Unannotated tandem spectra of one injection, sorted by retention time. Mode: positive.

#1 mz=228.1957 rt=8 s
55.056 ... 16%
67.053 ... 34%
79.053 ... 9%
81.068 ... 31%
83.083 ... 12%
85.038 ... 11%
93.065 ... 9%
95.083 ... 48%
97.099 ... 13%
105.027 ... 13%
105.069 ... 7%
107.082 ... 9%
109.098 ... 35%
123.076 ... 13%
125.093 ... 9%
127.083 ... 48%
127.950 ... 9%
131.071 ... 10%
133.096 ... 17%
137.092 ... 10%
147.114 ... 10%
149.053 ... 51%
151.141 ... 14%
156.053 ... 8%
164.916 ... 11%
168.111 ... 12%
169.960 ... 11%
175.142 ... 100%
186.085 ... 9%
186.986 ... 20%
192.090 ... 8%
193.118 ... 13%
193.152 ... 52%
211.097 ... 28%
211.128 ... 13%
211.161 ... 48%

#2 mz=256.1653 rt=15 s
59.050 ... 5%
59.061 ... 2%
77.038 ... 4%
84.078 ... 7%
85.037 ... 7%
89.057 ... 3%
91.054 ... 1%
101.104 ... 2%
102.090 ... 2%
105.029 ... 21%
113.947 ... 8%
117.087 ... 2%
119.082 ... 1%
127.045 ... 2%
127.082 ... 20%
133.079 ... 4%
154.081 ... 3%
154.970 ... 15%
154.992 ... 2%
155.040 ... 4%
155.076 ... 2%
163.068 ... 65%
170.074 ... 3%
173.084 ... 2%
173.122 ... 1%
195.948 ... 2%
195.994 ... 2%
196.104 ... 2%
196.134 ... 2%
196.909 ... 4%
197.084 ... 7%
197.121 ... 2%
214.075 ... 2%
214.145 ... 13%
221.109 ... 2%
239.128 ... 100%

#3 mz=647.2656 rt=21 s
89.058 ... 5%
117.051 ... 5%
133.081 ... 10%
177.105 ... 6%
191.116 ... 5%
205.090 ... 8%
273.112 ... 13%
289.107 ... 6%
299.090 ... 14%
299.129 ... 5%
301.104 ... 6%
305.138 ... 6%
313.106 ... 7%
315.085 ... 10%
315.121 ... 55%
325.103 ... 6%
331.117 ... 19%
341.102 ... 7%
347.145 ... 21%
424.133 ... 5%
425.119 ... 21%
439.127 ... 4%
442.145 ... 7%
443.130 ... 7%
457.141 ... 12%
510.167 ... 5%
511.178 ... 4%
529.186 ... 15%
547.207 ... 6%
587.192 ... 15%
598.212 ... 5%
612.174 ... 5%
615.221 ... 100%
629.203 ... 63%
630.200 ... 31%
630.363 ... 15%

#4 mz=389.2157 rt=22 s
96.922 ... 2%
112.896 ... 8%
114.893 ... 6%
135.002 ... 2%
136.941 ... 1%
150.976 ... 9%
166.951 ... 12%
186.992 ... 1%
202.970 ... 2%
208.934 ... 4%
232.979 ... 1%
233.076 ... 2%
246.950 ... 2%
247.037 ... 2%
249.071 ... 2%
257.173 ... 5%
268.994 ... 2%
276.903 ... 4%
276.956 ... 2%
277.101 ... 2%
290.932 ... 5%
291.041 ... 2%
291.117 ... 14%
306.914 ... 19%
306.954 ... 1%
307.035 ... 1%
307.091 ... 100%
307.160 ... 2%
329.038 ... 2%
329.074 ... 3%
351.092 ... 6%
353.086 ... 2%
353.104 ... 2%
371.181 ... 2%
371.253 ... 1%

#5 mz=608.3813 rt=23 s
89.063 ... 3%
112.896 ... 4%
133.086 ... 6%
136.938 ... 7%
166.950 ... 9%
177.114 ... 2%
218.941 ... 3%
234.922 ... 3%
265.162 ... 2%
292.875 ... 5%
300.944 ... 3%
316.914 ... 6%
330.958 ... 8%
332.891 ... 4%
334.899 ... 2%
335.119 ... 2%
346.933 ... 5%
412.889 ... 2%
444.729 ... 2%
488.254 ... 3%
509.282 ... 3%
510.255 ... 77%
510.762 ... 2%
510.937 ... 13%
526.231 ... 100%
538.883 ... 3%
548.153 ... 3%
558.316 ... 2%
559.299 ... 11%
575.975 ... 3%

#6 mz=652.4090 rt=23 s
89.062 ... 6%
112.897 ... 24%
133.086 ... 6%
136.940 ... 19%
147.099 ... 4%
166.950 ... 4%
191.125 ... 5%
210.868 ... 6%
218.943 ... 11%
234.917 ... 16%
236.914 ... 6%
276.903 ... 15%
284.978 ... 4%
292.874 ... 100%
300.947 ... 13%
308.849 ... 14%
316.919 ... 28%
332.893 ... 14%
351.096 ... 5%
374.873 ... 11%
398.920 ... 8%
414.900 ... 9%
456.882 ... 40%
472.852 ... 69%
488.833 ... 9%
496.901 ... 11%
554.301 ... 26%
554.860 ... 95%
554.937 ... 8%
570.827 ... 14%
592.257 ... 6%
602.325 ... 6%
603.326 ... 14%
619.676 ... 6%
635.388 ... 7%
650.188 ... 4%

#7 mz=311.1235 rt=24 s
112.896 ... 4%
114.893 ... 13%
136.939 ... 2%
138.936 ... 1%
138.944 ... 1%
209.117 ... 2%
210.864 ... 1%
212.869 ... 4%
212.971 ... 3%
228.953 ... 1%
234.922 ... 1%
236.912 ... 1%
237.112 ... 2%
250.928 ... 1%
250.942 ... 1%
251.106 ... 1%
255.121 ... 1%
293.173 ... 1%
293.216 ... 1%
294.181 ... 1%
311.124 ... 100%

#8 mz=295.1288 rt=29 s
67.054 ... 3%
81.072 ... 3%
95.082 ... 3%
114.892 ... 5%
119.085 ... 4%
121.101 ... 3%
123.083 ... 5%
133.064 ... 6%
136.939 ... 10%
147.116 ... 6%
151.110 ... 4%
157.045 ... 6%
158.053 ... 6%
161.093 ... 4%
161.119 ... 5%
162.039 ... 27%
162.096 ... 3%
163.077 ... 3%
165.131 ... 3%
201.046 ... 4%
204.112 ... 3%
212.026 ... 4%
213.085 ... 4%
219.171 ... 5%
231.213 ... 7%
235.056 ... 21%
241.193 ... 5%
249.221 ... 22%
250.867 ... 2%
259.138 ... 3%
259.208 ... 4%
260.174 ... 5%
277.216 ... 100%
278.130 ... 3%
278.142 ... 11%
278.174 ... 4%

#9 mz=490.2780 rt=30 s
58.070 ... 1%
60.083 ... 2%
88.114 ... 1%
97.064 ... 1%
100.111 ... 1%
102.127 ... 3%
103.086 ... 3%
103.132 ... 2%
104.108 ... 100%
119.084 ... 5%
171.100 ... 4%
199.133 ... 6%
229.144 ... 2%
239.147 ... 5%
257.174 ... 12%
267.195 ... 4%
285.206 ... 10%
285.220 ... 1%
429.120 ... 1%
441.238 ... 2%
455.298 ... 57%
472.315 ... 2%
473.129 ... 1%
473.216 ... 9%
473.267 ... 3%
473.313 ... 30%
481.795 ... 1%

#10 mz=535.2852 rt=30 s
149.103 ... 2%
157.083 ... 1%
171.099 ... 1%
172.103 ... 1%
229.145 ... 2%
230.144 ... 2%
243.159 ... 2%
257.173 ... 2%
258.176 ... 2%
315.216 ... 1%
330.232 ... 3%
344.252 ... 1%
413.240 ... 2%
414.255 ... 5%
425.146 ... 1%
431.142 ... 3%
437.197 ... 3%
442.286 ... 2%
442.301 ... 1%
453.165 ... 100%
499.342 ... 3%
500.328 ... 39%
518.336 ... 11%
535.288 ... 59%

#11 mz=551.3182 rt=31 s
137.070 ... 2%
258.178 ... 1%
259.179 ... 1%
425.127 ... 1%
447.117 ... 4%
453.166 ... 69%
469.160 ... 1%
516.350 ... 8%
534.364 ... 3%
542.884 ... 2%
551.317 ... 100%

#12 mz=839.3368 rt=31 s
425.135 ... 42%
453.166 ... 100%
839.339 ... 12%

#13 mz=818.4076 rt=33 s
105.071 ... 1%
119.086 ... 11%
135.081 ... 3%
267.122 ... 2%
281.138 ... 6%
295.118 ... 1%
387.179 ... 28%
397.200 ... 2%
404.206 ... 16%
415.211 ... 100%
432.237 ... 45%
818.407 ... 23%

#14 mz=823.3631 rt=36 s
409.160 ... 27%
437.192 ... 100%
453.165 ... 3%
823.361 ... 28%

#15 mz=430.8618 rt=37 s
69.035 ... 3%
97.069 ... 3%
105.070 ... 3%
119.088 ... 10%
121.099 ... 3%
123.082 ... 2%
129.054 ... 3%
133.064 ... 100%
133.099 ... 2%
135.081 ... 3%
135.128 ... 3%
143.082 ... 3%
145.099 ... 2%
149.093 ... 4%
151.079 ... 11%
177.123 ... 7%
191.173 ... 3%
201.161 ... 3%
229.166 ... 3%
231.170 ... 4%
241.156 ... 4%
251.187 ... 4%
269.185 ... 8%
279.126 ... 42%
297.131 ... 74%
367.301 ... 24%
371.095 ... 6%
377.279 ... 13%
395.290 ... 39%
395.314 ... 3%
396.187 ... 2%
413.313 ... 26%
414.196 ... 15%
414.212 ... 7%
414.239 ... 5%
415.220 ... 14%

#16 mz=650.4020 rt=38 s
119.086 ... 4%
135.080 ... 1%
203.142 ... 2%
219.173 ... 54%
236.138 ... 1%
281.134 ... 1%
397.202 ... 1%
415.210 ... 16%
432.246 ... 1%
437.195 ... 3%
453.151 ... 1%
453.168 ... 2%
454.172 ... 1%
455.164 ... 1%
456.149 ... 1%
615.370 ... 2%
650.404 ... 100%

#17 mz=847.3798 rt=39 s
119.085 ... 16%
120.089 ... 5%
135.080 ... 6%
136.083 ... 1%
281.138 ... 10%
282.140 ... 5%
295.116 ... 3%
296.120 ... 1%
397.198 ... 2%
398.201 ... 2%
415.209 ... 100%
416.213 ... 91%
432.235 ... 45%
433.240 ... 45%

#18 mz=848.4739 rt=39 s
119.085 ... 16%
120.089 ... 7%
135.080 ... 4%
136.084 ... 2%
281.137 ... 7%
282.141 ... 5%
283.143 ... 2%
295.115 ... 2%
296.119 ... 1%
397.201 ... 1%
398.204 ... 2%
415.210 ... 70%
416.214 ... 100%
417.217 ... 68%
432.236 ... 33%
433.241 ... 47%
434.243 ... 32%

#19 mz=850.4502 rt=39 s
119.085 ... 20%
120.089 ... 13%
121.094 ... 4%
135.081 ... 4%
136.084 ... 3%
145.121 ... 3%
159.137 ... 4%
189.148 ... 3%
203.162 ... 3%
281.133 ... 6%
282.136 ... 7%
283.145 ... 6%
291.219 ... 3%
400.204 ... 3%
415.209 ... 33%
416.213 ... 77%
417.216 ... 100%
418.218 ... 81%
419.219 ... 30%
432.232 ... 17%
433.238 ... 39%
434.241 ... 57%
435.177 ... 3%
435.244 ... 33%
436.246 ... 23%
437.191 ... 11%
438.191 ... 6%
833.561 ... 4%
833.592 ... 11%
850.448 ... 90%

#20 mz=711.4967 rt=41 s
89.061 ... 1%
133.086 ... 2%
147.098 ... 2%
159.139 ... 2%
203.163 ... 1%
249.172 ... 1%
279.094 ... 6%
280.102 ... 2%
297.163 ... 4%
297.253 ... 2%
415.208 ... 6%
416.213 ... 4%
433.243 ... 1%
437.192 ... 71%
438.192 ... 5%
439.198 ... 3%
453.165 ... 42%
454.181 ... 2%
455.173 ... 2%
513.184 ... 2%
649.297 ... 2%
694.386 ... 2%
702.982 ... 3%
711.499 ... 100%

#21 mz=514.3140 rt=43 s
55.057 ... 1%
83.087 ... 2%
100.113 ... 22%
119.086 ... 11%
135.080 ... 2%
159.137 ... 1%
203.164 ... 1%
281.137 ... 2%
295.118 ... 1%
397.204 ... 1%
415.210 ... 21%
454.160 ... 2%
497.366 ... 4%
505.863 ... 1%
512.669 ... 1%
514.315 ... 100%

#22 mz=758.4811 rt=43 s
285.205 ... 2%
344.279 ... 100%
415.209 ... 8%
432.237 ... 2%
437.194 ... 20%
438.196 ... 24%
758.474 ... 14%

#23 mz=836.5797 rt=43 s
89.060 ... 1%
119.086 ... 1%
133.084 ... 1%
145.122 ... 1%
159.137 ... 1%
175.137 ... 1%
177.115 ... 1%
191.122 ... 1%
387.244 ... 1%
405.146 ... 2%
415.208 ... 7%
421.218 ... 31%
422.173 ... 2%
422.220 ... 34%
422.289 ... 1%
422.326 ... 1%
432.216 ... 1%
432.239 ... 4%
437.190 ... 2%
438.192 ... 1%
453.173 ... 1%
819.569 ... 1%
828.070 ... 1%
833.909 ... 2%
836.579 ... 100%

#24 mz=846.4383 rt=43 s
119.086 ... 12%
135.081 ... 5%
281.138 ... 11%
295.118 ... 3%
397.200 ... 3%
415.209 ... 100%
432.236 ... 40%
846.436 ... 14%

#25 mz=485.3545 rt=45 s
59.053 ... 2%
88.112 ... 2%
89.061 ... 5%
133.086 ... 3%
145.124 ... 4%
147.098 ... 3%
159.136 ... 3%
161.122 ... 2%
177.114 ... 3%
189.145 ... 3%
191.133 ... 3%
203.164 ... 4%
205.139 ... 3%
217.181 ... 3%
229.140 ... 2%
279.232 ... 4%
281.242 ... 6%
291.226 ... 4%
317.276 ... 2%
337.226 ... 5%
351.246 ... 2%
396.329 ... 3%
404.353 ... 4%
414.329 ... 2%
414.350 ... 5%
431.342 ... 2%
432.352 ... 15%
449.367 ... 5%
450.366 ... 13%
467.362 ... 3%
467.373 ... 4%
468.357 ... 12%
476.844 ... 36%
477.341 ... 3%
479.995 ... 3%
485.349 ... 100%

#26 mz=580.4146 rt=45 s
59.054 ... 2%
88.116 ... 2%
89.061 ... 3%
101.098 ... 2%
103.073 ... 1%
115.113 ... 1%
131.109 ... 1%
133.087 ... 3%
145.121 ... 4%
147.097 ... 2%
159.141 ... 3%
166.082 ... 1%
166.135 ... 2%
177.114 ... 2%
189.145 ... 3%
191.125 ... 2%
203.164 ... 2%
205.147 ... 1%
219.152 ... 2%
247.179 ... 1%
249.167 ... 2%
279.175 ... 1%
300.717 ... 2%
363.272 ... 2%
415.210 ... 1%
437.191 ... 1%
451.327 ... 1%
487.315 ... 5%
520.186 ... 2%
545.358 ... 18%
563.220 ... 1%
563.425 ... 2%
571.901 ... 19%
572.395 ... 2%
580.414 ... 100%

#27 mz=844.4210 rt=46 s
89.067 ... 1%
119.086 ... 9%
133.066 ... 3%
133.085 ... 1%
135.079 ... 2%
147.101 ... 2%
177.107 ... 2%
263.123 ... 7%
279.122 ... 18%
281.136 ... 5%
295.117 ... 2%
337.218 ... 3%
338.225 ... 1%
377.301 ... 3%
395.186 ... 8%
413.192 ... 43%
413.314 ... 1%
415.210 ... 100%
416.228 ... 2%
430.223 ... 18%
430.305 ... 1%
430.346 ... 2%
432.239 ... 37%
443.215 ... 2%
453.168 ... 5%
454.168 ... 1%
616.196 ... 1%
734.499 ... 2%
844.413 ... 19%

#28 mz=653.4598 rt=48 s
89.061 ... 2%
101.094 ... 1%
103.074 ... 1%
117.093 ... 1%
133.087 ... 3%
145.121 ... 2%
147.099 ... 1%
159.138 ... 3%
175.133 ... 1%
177.113 ... 2%
189.150 ... 1%
191.126 ... 2%
203.165 ... 1%
205.143 ... 1%
221.136 ... 1%
233.169 ... 1%
238.155 ... 1%
239.215 ... 1%
265.168 ... 1%
278.707 ... 1%
293.713 ... 1%
337.221 ... 1%
395.259 ... 1%
437.192 ... 5%
438.198 ... 1%
453.161 ... 4%
576.401 ... 1%
616.168 ... 1%
616.188 ... 1%
644.949 ... 6%
645.445 ... 1%
651.369 ... 1%
653.462 ... 100%

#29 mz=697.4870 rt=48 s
59.054 ... 1%
87.041 ... 1%
89.062 ... 1%
101.096 ... 1%
103.078 ... 2%
133.088 ... 2%
145.082 ... 1%
145.125 ... 2%
147.098 ... 1%
159.140 ... 2%
161.117 ... 1%
173.156 ... 1%
177.116 ... 3%
189.149 ... 2%
191.126 ... 2%
203.163 ... 3%
235.164 ... 1%
261.206 ... 1%
279.181 ... 1%
293.186 ... 1%
300.286 ... 1%
329.217 ... 1%
367.243 ... 2%
415.212 ... 1%
416.211 ... 2%
437.189 ... 13%
453.169 ... 5%
600.462 ... 5%
637.130 ... 1%
637.161 ... 5%
637.367 ... 1%
638.171 ... 2%
662.436 ... 1%
688.980 ... 7%
689.485 ... 1%
697.486 ... 100%

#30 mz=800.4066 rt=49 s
119.086 ... 10%
135.081 ... 2%
219.106 ... 2%
281.137 ... 5%
295.114 ... 1%
313.119 ... 12%
369.182 ... 56%
386.209 ... 25%
386.261 ... 1%
397.202 ... 3%
414.227 ... 2%
415.211 ... 100%
432.236 ... 24%
453.162 ... 1%
454.167 ... 2%
783.365 ... 2%
800.411 ... 30%

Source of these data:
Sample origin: Homo sapiens
Study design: Postmortem serum from infants who died of Sudden Infant Death Syndrome was compared with control infants by lipidomics. Pooled plasma, experiment pool and lipid standard runs serve as quality and reference samples.
Material: postmortem serum
Clinical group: Sudden Infant Death Syndrome
Method: positive mode
Project: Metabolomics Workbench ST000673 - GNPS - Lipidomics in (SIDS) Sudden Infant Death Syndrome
